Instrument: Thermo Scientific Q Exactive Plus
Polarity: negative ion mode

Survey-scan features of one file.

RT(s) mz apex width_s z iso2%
524 411.2028 1.5e5 4 1 -
525 569.3337 5.1e5 3 1 6
525 1075.6340 9.7e5 3 1 19
525 466.2351 5.2e5 3 1 6
525 380.1468 3.7e5 3 1 -
525 999.5993 3.0e5 4 1 19
526 429.1958 8.4e4 5 1 -
526 257.1664 1.0e5 5 1 -
526 365.1723 8.5e4 5 1 -
527 319.1668 1.4e5 5 1 -
527 371.2443 1.1e5 4 1 -
527 466.2926 1.1e5 3 1 -
527 464.3022 1.0e5 3 1 -
528 459.1700 7.7e5 3 1 3
528 229.0814 2.4e5 3 2 -
528 1089.6139 1.5e5 6 1 21
528 341.1180 1.1e5 3 1 -
528 401.2009 2.1e5 3 1 6
528 445.1906 1.3e5 3 1 -
529 352.1770 1.5e5 4 1 -
529 484.2095 9.3e4 7 1 -
530 473.2034 3.5e5 4 1 5
530 443.1566 2.0e5 4 1 -
531 257.1301 5.4e5 3 1 -
531 331.1306 1.2e5 4 1 -
531 253.0511 1.2e5 4 1 -
531 155.1080 3.2e5 5 1 -
531 221.0799 1.1e5 5 1 -
531 273.1713 8.8e4 4 1 -
532 1119.6617 8.2e5 3 1 19
532 197.8084 8.8e4 4 - -
532 519.2091 5.2e5 3 1 6
532 389.1249 1.2e5 3 1 -
532 482.2879 1.1e5 7 1 -
532 431.2116 8.3e4 3 1 -
533 1043.6276 2.7e5 3 1 20
533 347.2444 8.9e4 7 - -
534 359.1718 9.8e4 6 1 -
535 1133.6412 1.5e5 6 - -
535 146.9662 6.2e5 13 - -
536 533.1884 9.4e4 4 1 -
536 319.1667 1.8e5 5 1 -
536 257.1664 9.7e4 5 1 -
536 365.1722 9.0e4 5 1 -
537 257.1300 4.7e5 4 1 -
537 338.1978 1.5e5 4 1 -
537 883.5275 1.1e5 4 1 -
537 1134.6448 9.0e4 6 1 -
538 1163.6884 7.2e5 3 1 21
538 361.2237 1.3e5 6 1 -
539 229.1084 4.0e5 3 1 -
539 1087.6343 2.0e5 3 1 20
539 416.1984 1.4e5 4 1 -
540 429.1956 1.3e5 4 1 -
541 333.1462 2.0e5 4 1 -
541 379.1403 1.2e5 4 - -
541 1177.6681 1.1e5 6 1 -
541 116.9287 4.8e5 13 - -
541 517.2297 3.3e5 3 1 4
541 389.1247 1.5e5 3 1 -
542 409.1906 1.7e5 3 1 -
542 380.1467 3.9e5 3 1 -
542 501.2170 1.8e5 3 1 -
542 339.1564 1.3e5 3 1 -
542 385.1387 8.9e4 4 1 -
543 487.1827 2.0e5 4 1 -
543 271.1556 1.3e5 5 1 -
543 447.2063 1.3e5 3 1 -
544 563.2350 7.0e5 3 1 6
544 187.8613 2.0e5 77 - -
544 189.8584 1.2e5 77 - -
544 214.8804 2.2e5 114 - -
545 1131.6620 2.1e5 3 1 22
545 401.2011 1.1e5 4 1 -
546 357.1019 1.1e6 3 1 4
546 927.5565 1.2e5 3 1 16
546 255.1144 9.0e4 3 1 -
547 146.9662 6.5e5 12 - -
547 577.2146 9.3e4 7 1 -
548 349.2026 1.0e5 3 1 -
549 487.2378 1.1e6 3 1 3
549 345.2288 1.8e5 7 1 -
550 453.2863 3.0e5 4 1 5
550 407.2807 1.9e5 4 1 -
550 385.1695 9.6e4 4 1 -
550 429.1957 1.6e5 4 1 -
551 466.2927 2.6e5 5 1 4
551 416.1984 1.7e5 3 1 -
551 267.1242 1.4e5 5 1 -
551 253.0510 6.6e5 4 1 -
551 1175.6886 1.4e5 3 1 20
551 533.3602 8.6e4 3 1 -
552 561.2557 2.8e5 3 1 -
552 159.1029 1.0e5 4 - -
553 971.5661 1.2e5 4 1 19
553 497.3127 9.2e4 4 1 -
554 607.2614 8.0e5 3 1 8
554 238.1089 4.4e5 4 1 -
554 281.1034 2.9e5 4 1 -
554 531.2089 1.7e5 4 1 -
